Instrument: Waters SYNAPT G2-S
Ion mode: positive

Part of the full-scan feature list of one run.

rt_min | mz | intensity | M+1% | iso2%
17.03 | 393.100 | 3.9e2 | - | -
17.03 | 551.387 | 3.5e2 | - | -
17.03 | 450.818 | 6.3e2 | 21 | -
17.03 | 221.031 | 3.8e2 | - | -
17.03 | 320.085 | 3.6e2 | - | -
17.03 | 464.253 | 3.5e2 | - | -
17.04 | 429.284 | 5.5e2 | - | -
17.04 | 565.337 | 4.1e2 | - | -
17.04 | 310.192 | 3.6e2 | - | -
17.05 | 633.396 | 5.7e2 | 64 | -
17.05 | 396.270 | 5.2e2 | - | -
17.05 | 423.296 | 3.6e2 | - | -
17.05 | 544.299 | 4.0e2 | - | -
17.05 | 551.323 | 3.9e2 | - | -
17.05 | 394.106 | 3.4e2 | - | -
17.05 | 551.334 | 6.7e2 | - | -
17.05 | 501.279 | 4.7e2 | - | -
17.05 | 339.179 | 4.7e2 | - | -
17.06 | 458.794 | 3.7e2 | - | -
17.06 | 315.264 | 3.5e2 | - | -
17.07 | 481.824 | 5.3e2 | - | -
17.07 | 491.326 | 6.3e2 | - | -
17.07 | 501.284 | 4.9e2 | - | -
17.07 | 747.501 | 3.4e2 | - | -
17.08 | 281.101 | 3.5e2 | - | -
17.08 | 450.821 | 4.6e2 | - | -
17.08 | 317.702 | 3.8e2 | - | -
17.08 | 519.322 | 6.1e2 | - | -
17.08 | 276.145 | 4.2e2 | - | -
17.09 | 493.323 | 4.0e2 | - | -
17.09 | 382.283 | 4.0e2 | - | -
17.09 | 406.774 | 3.4e2 | - | -
17.10 | 475.247 | 4.6e2 | - | -
17.10 | 451.318 | 4.6e2 | - | -
17.10 | 429.281 | 4.2e2 | - | -
17.10 | 434.254 | 3.6e2 | - | -
17.10 | 551.324 | 4.9e2 | - | -
17.10 | 401.265 | 3.5e2 | - | -
17.10 | 472.316 | 3.4e2 | - | -
17.14 | 249.160 | 5.3e2 | - | -
17.14 | 423.771 | 4.2e2 | - | -
17.15 | 460.313 | 4.0e2 | - | -
17.15 | 429.773 | 3.4e2 | - | -
17.18 | 481.325 | 6.9e2 | 20 | -
17.20 | 393.287 | 6.5e2 | - | -
17.20 | 507.322 | 5.4e2 | - | -
17.20 | 295.198 | 3.5e2 | - | -
17.20 | 466.779 | 5.8e2 | - | -
17.20 | 562.317 | 4.2e2 | - | -
17.21 | 266.223 | 7.0e2 | - | -
17.21 | 423.774 | 3.8e2 | - | -
17.22 | 472.315 | 4.7e2 | - | -
17.22 | 426.254 | 3.6e2 | - | -
17.22 | 495.359 | 5.2e2 | - | -
17.22 | 263.210 | 4.0e2 | - | -
17.22 | 551.314 | 3.5e2 | - | -
17.22 | 404.310 | 3.5e2 | - | -
17.23 | 389.251 | 4.0e2 | - | -
17.24 | 336.229 | 3.7e2 | - | -
17.24 | 260.165 | 4.5e2 | - | -
17.24 | 443.300 | 4.2e2 | - | -
17.25 | 589.389 | 7.0e2 | - | -
17.25 | 551.327 | 6.6e2 | - | -
17.25 | 451.326 | 3.8e2 | - | -
17.26 | 404.305 | 4.9e2 | - | -
17.26 | 459.313 | 4.3e2 | - | -
17.26 | 333.229 | 4.3e2 | - | -
17.26 | 406.770 | 3.7e2 | - | -
17.26 | 643.258 | 3.7e2 | - | -
17.26 | 551.315 | 3.6e2 | - | -
17.27 | 373.758 | 6.1e2 | - | -
17.27 | 638.303 | 5.4e2 | - | -
17.27 | 347.080 | 5.8e2 | - | -
17.27 | 789.515 | 4.2e2 | - | -
17.28 | 429.281 | 5.7e2 | - | -
17.28 | 326.242 | 4.5e2 | 57 | -
17.29 | 474.315 | 6.4e2 | - | -
17.29 | 317.699 | 3.5e2 | - | -
17.29 | 368.258 | 3.4e2 | - | -
17.30 | 207.033 | 4.7e2 | - | -
17.30 | 442.339 | 3.9e2 | - | -
17.30 | 295.194 | 5.5e2 | - | -
17.30 | 281.242 | 4.1e2 | - | -
17.31 | 458.817 | 4.7e2 | - | -
17.31 | 531.323 | 4.7e2 | - | -
17.31 | 562.318 | 3.7e2 | - | -
17.32 | 551.325 | 6.1e2 | - | -
17.32 | 425.309 | 4.2e2 | - | -
17.32 | 225.007 | 4.1e2 | - | -
17.32 | 551.387 | 3.5e2 | - | -
17.33 | 451.343 | 6.8e2 | - | -
17.33 | 326.245 | 4.4e2 | - | -
17.34 | 491.321 | 4.6e2 | - | -
17.34 | 406.278 | 4.5e2 | - | -
17.34 | 375.261 | 4.0e2 | - | -
17.35 | 338.969 | 4.8e2 | - | -
17.35 | 447.294 | 4.4e2 | - | -
17.35 | 507.320 | 6.5e2 | - | -
17.35 | 310.192 | 4.2e2 | - | -
17.35 | 435.240 | 4.9e2 | - | -
